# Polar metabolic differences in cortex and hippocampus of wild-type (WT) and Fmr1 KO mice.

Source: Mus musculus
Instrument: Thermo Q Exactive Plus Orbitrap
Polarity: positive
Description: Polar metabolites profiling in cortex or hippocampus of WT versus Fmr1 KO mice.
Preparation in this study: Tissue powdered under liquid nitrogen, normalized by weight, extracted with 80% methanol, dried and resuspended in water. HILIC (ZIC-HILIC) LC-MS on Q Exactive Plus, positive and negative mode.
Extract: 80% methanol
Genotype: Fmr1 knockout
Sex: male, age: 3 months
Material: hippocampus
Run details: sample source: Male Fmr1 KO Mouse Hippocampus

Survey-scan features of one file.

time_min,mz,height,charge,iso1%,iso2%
1.44,702.212,1.3e5,1,69,-
1.44,489.312,1.2e5,-,-,-
1.44,297.082,1.2e5,-,-,-
1.44,92.947,1.2e5,-,-,-
1.44,722.502,1.1e5,-,-,-
1.44,473.318,1.0e5,-,-,-
1.44,858.523,1.0e5,-,-,-
1.44,483.274,9.5e4,-,-,-
1.44,100.509,9.4e4,-,-,-
1.44,73.716,9.2e4,-,-,-
1.44,786.526,9.0e4,-,-,-
1.44,772.629,8.7e4,-,-,-
1.44,75.608,8.0e4,-,-,-
1.44,784.663,7.9e4,-,-,-
1.44,84.725,7.4e4,-,-,-
1.44,750.521,6.8e4,-,-,-
1.44,536.165,6.3e4,-,-,-
1.44,87.615,6.2e4,-,-,-
1.44,892.654,6.0e4,-,-,-
1.44,98.618,6.0e4,-,-,-
1.44,463.329,5.9e4,-,-,-
1.44,90.282,5.5e4,-,-,-
1.44,900.559,5.1e4,-,-,-
1.46,368.388,4.3e5,1,27,-
1.46,326.341,3.2e5,1,30,-
1.46,340.357,2.3e5,-,-,-
1.46,499.269,2.1e5,-,-,-
1.46,452.482,2.0e5,1,31,-
1.46,480.514,1.9e5,1,42,-
1.46,501.285,1.9e5,-,-,-
1.46,223.063,1.8e5,-,-,-
1.46,424.451,1.8e5,1,34,-
1.46,147.080,1.8e5,-,-,-
1.46,427.251,1.8e5,-,-,-
1.46,518.311,1.7e5,-,-,-
1.46,442.404,1.6e5,-,-,-
1.46,748.526,1.6e5,-,-,-
1.46,372.293,1.5e5,-,-,-
1.46,607.391,1.3e5,1,48,-
1.46,776.557,1.2e5,1,57,-
1.46,355.069,1.1e5,-,-,-
1.46,702.437,1.0e5,-,-,-
1.46,546.342,9.8e4,-,-,-
1.46,818.588,9.6e4,-,-,-
1.46,554.176,9.5e4,-,-,-
1.46,244.190,9.1e4,-,-,-
1.46,368.352,8.9e4,-,-,-
1.46,437.302,8.4e4,-,-,-
1.46,517.279,8.2e4,-,-,-
1.46,746.463,8.1e4,-,-,-
1.46,468.389,7.8e4,-,-,-
1.46,724.450,7.8e4,-,-,-
1.46,87.839,7.6e4,-,-,-
1.46,281.051,7.3e4,-,-,-
1.46,445.120,7.2e4,-,-,-
1.46,380.337,6.5e4,-,-,-
1.46,310.310,6.3e4,-,-,-
1.46,354.336,4.5e4,-,-,-
1.48,782.569,4.4e5,1,47,-
1.48,732.554,3.0e5,1,45,-
1.48,706.538,2.8e5,1,46,-
1.48,508.545,2.6e5,-,-,-
1.48,806.571,2.3e5,1,48,24
1.48,470.435,2.1e5,1,40,-
1.48,768.553,2.0e5,1,46,-
1.48,339.289,1.8e5,-,-,-
1.48,592.371,1.3e5,2,54,-
1.48,354.373,1.2e5,-,-,-
1.48,758.569,1.2e5,-,-,-
1.48,610.184,1.1e5,-,-,-
1.48,336.311,8.3e4,-,-,-
1.48,752.559,7.7e4,-,-,-
1.48,570.358,7.7e4,-,-,-
1.48,424.363,7.6e4,-,-,-
1.48,460.293,7.3e4,-,-,-
1.48,548.346,7.2e4,-,-,-
1.48,708.576,6.5e4,-,-,-
1.48,319.284,6.4e4,-,-,-
1.51,284.295,5.6e5,1,21,-
1.51,421.317,4.9e5,1,28,-
1.51,699.245,4.8e5,1,27,-
1.51,810.600,2.6e5,1,53,-
1.51,703.574,2.5e5,-,-,-
1.51,270.279,2.5e5,-,-,-
1.51,729.590,2.4e5,1,56,-
1.51,300.253,1.7e5,-,-,-
1.51,614.385,1.7e5,2,41,-
1.51,736.927,1.5e5,2,76,-
1.51,786.600,1.4e5,-,-,-
1.51,692.918,1.3e5,2,94,-
1.51,764.939,1.0e5,2,127,-
1.51,384.383,8.4e4,-,-,-
1.51,984.554,8.3e4,-,-,-
1.51,84.509,8.3e4,-,-,-
1.51,81.618,7.7e4,-,-,-
1.51,336.326,6.8e4,-,-,-
1.53,184.073,2.3e5,-,-,-
1.53,772.937,1.4e5,-,-,-
1.53,399.250,9.5e4,-,-,-
1.56,940.498,1.9e5,2,102,-
1.56,666.433,8.2e4,-,-,-
1.56,81.289,5.8e4,-,-,-
1.58,592.324,2.9e5,-,-,-
1.58,788.615,1.5e5,1,59,-
1.58,414.215,1.2e5,-,-,-
1.60,522.560,1.6e5,1,43,-
1.60,415.211,1.6e5,-,-,-
1.60,812.654,1.6e5,1,65,-
1.60,610.335,1.2e5,-,-,-
1.60,197.081,7.2e4,-,-,-
1.63,710.592,4.2e5,1,53,-
1.63,933.507,2.5e5,1,66,-
1.63,73.025,2.1e5,-,-,-
1.63,494.529,1.2e5,-,-,-
1.63,564.535,1.2e5,-,-,-
1.63,509.548,1.1e5,-,-,-
1.63,795.628,1.1e5,1,58,-
1.63,369.351,9.8e4,-,-,-
1.63,179.034,9.6e4,-,-,-
1.63,922.783,8.9e4,-,-,-
1.63,550.547,8.1e4,-,-,-
1.63,164.307,7.5e4,-,-,-
1.63,594.581,7.0e4,-,-,-
1.63,215.055,6.2e4,-,-,-
1.65,138.055,4.0e5,-,-,-
1.65,186.076,2.7e5,-,-,-
1.65,73.137,2.6e5,-,-,-
1.65,293.106,2.6e5,-,-,-
1.65,256.263,2.6e5,-,-,-
1.65,890.656,2.3e5,1,55,-
1.65,126.055,1.8e5,-,-,-
1.65,303.231,1.7e5,-,-,-
1.65,536.576,1.7e5,1,54,-
1.65,281.247,1.6e5,-,-,-
1.65,546.524,1.6e5,-,-,-
1.65,550.592,1.3e5,-,-,-
1.65,936.519,1.1e5,2,65,-
1.65,167.034,1.1e5,-,-,-
1.65,928.005,1.1e5,2,107,-
1.65,196.060,1.0e5,-,-,-
1.65,385.273,9.9e4,-,-,-
1.65,593.327,8.4e4,-,-,-
1.65,232.081,7.8e4,-,-,-
1.65,385.306,6.7e4,-,-,-
1.65,756.634,6.5e4,-,-,-
1.65,102.277,6.3e4,-,-,-
1.65,182.045,5.8e4,-,-,-
1.65,178.050,5.5e4,-,-,-
1.65,241.235,5.3e4,-,-,-
1.68,361.273,4.0e5,1,30,-
1.68,204.087,3.7e5,-,-,-
1.68,482.324,3.2e5,-,-,-
1.68,918.485,2.3e5,2,113,-
1.68,860.313,1.8e5,1,45,-
1.68,910.486,1.8e5,2,79,-
1.68,253.216,1.5e5,-,-,-
1.68,102.165,1.2e5,-,-,-
1.68,102.221,1.1e5,-,-,-
1.68,271.226,1.1e5,-,-,-
1.68,763.601,1.0e5,-,-,-
1.68,263.237,8.4e4,-,-,-
1.68,283.263,7.9e4,-,-,-
1.68,924.798,7.6e4,-,-,-
1.68,276.096,7.3e4,-,-,-
1.68,411.287,6.7e4,-,-,-
1.70,570.282,4.6e5,1,33,-
1.70,348.201,1.5e5,-,-,-
1.70,299.258,1.3e5,-,-,-
1.70,584.327,1.3e5,-,-,-
1.70,282.279,1.1e5,-,-,-
1.70,524.298,1.1e5,-,-,-
1.70,260.249,1.1e5,-,-,-
1.70,273.262,8.9e4,-,-,-
1.70,314.269,8.8e4,-,-,-
1.70,526.292,6.5e4,-,-,-
1.70,150.055,5.7e4,-,-,-
1.72,263.200,4.7e5,1,17,-
1.72,934.010,2.4e5,2,68,-
1.72,299.162,1.8e5,-,-,-
1.72,279.232,1.6e5,-,-,-
1.72,168.065,7.9e4,-,-,-
1.72,235.206,7.9e4,-,-,-
1.72,98.060,7.8e4,-,-,-
1.72,233.190,5.8e4,-,-,-
1.75,526.314,2.1e5,-,-,-
1.75,326.163,2.0e5,-,-,-
1.75,345.274,1.9e5,-,-,-
1.75,297.242,1.6e5,-,-,-
1.75,287.149,9.2e4,-,-,-
1.75,277.216,9.0e4,-,-,-
1.75,502.290,6.6e4,-,-,-
1.75,328.160,6.2e4,-,-,-
1.77,272.258,5.3e5,-,-,-
1.77,583.324,4.3e5,-,-,-
1.77,304.175,2.9e5,-,-,-
1.77,286.237,2.6e5,-,-,-
1.77,271.154,2.3e5,-,-,-
1.77,454.292,2.2e5,-,-,-
1.77,214.216,1.9e5,-,-,-
1.77,171.138,1.7e5,-,-,-
